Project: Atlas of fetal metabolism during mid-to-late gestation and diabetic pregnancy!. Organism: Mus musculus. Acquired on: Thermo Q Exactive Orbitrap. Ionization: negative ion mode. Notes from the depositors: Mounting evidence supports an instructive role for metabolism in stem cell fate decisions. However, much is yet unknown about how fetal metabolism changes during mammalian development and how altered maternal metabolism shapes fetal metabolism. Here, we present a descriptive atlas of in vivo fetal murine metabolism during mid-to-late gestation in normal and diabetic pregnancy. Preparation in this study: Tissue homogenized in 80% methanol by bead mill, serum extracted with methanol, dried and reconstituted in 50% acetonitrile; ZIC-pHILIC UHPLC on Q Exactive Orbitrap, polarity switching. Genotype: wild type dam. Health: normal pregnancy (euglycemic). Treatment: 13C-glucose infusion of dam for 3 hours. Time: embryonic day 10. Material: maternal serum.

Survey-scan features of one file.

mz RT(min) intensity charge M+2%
116.9253 17.29 5.4e5 - -
236.7665 17.29 2.6e5 - -
198.9801 17.29 2.5e5 - -
198.8317 17.29 2.2e5 - -
154.9663 17.29 2.1e5 - -
154.8641 17.29 1.7e5 - -
72.9520 17.29 1.5e5 - -
72.9660 17.29 9.3e4 - -
95.9741 17.29 5.0e4 - -
72.9615 17.34 2.5e5 - -
236.8951 17.34 1.4e5 - -
232.9037 17.34 1.3e5 - -
182.8959 17.34 8.3e4 - -
182.9869 17.34 8.0e4 - -
194.9477 17.40 1.1e5 - -
150.9577 17.40 6.0e4 - -
176.9373 17.40 5.6e4 - -
182.9907 17.46 1.0e5 - -
182.8986 17.46 8.6e4 - -
266.0094 17.46 5.1e4 - -
184.9324 17.46 4.1e4 - -
184.8940 17.46 3.3e4 - -
184.9863 17.52 3.5e4 - -
182.9540 17.63 7.1e4 - -
182.9552 17.63 6.9e4 - -
184.9508 17.63 2.4e4 - -
95.0030 17.63 1.7e4 - -
559.7086 17.63 1.7e4 - -
470.7590 17.63 1.4e4 - -
618.6464 17.69 2.9e4 - -
680.6470 17.69 2.9e4 - -
582.6895 17.69 2.3e4 - -
184.8911 17.69 2.1e4 - -
94.9684 17.69 2.0e4 - -
536.7006 17.69 1.9e4 - -
125.9582 17.69 1.3e4 - -
343.9932 17.75 4.0e4 - -
564.7169 17.75 3.7e4 - -
542.7353 17.75 2.7e4 - -
602.6725 17.75 2.6e4 - -
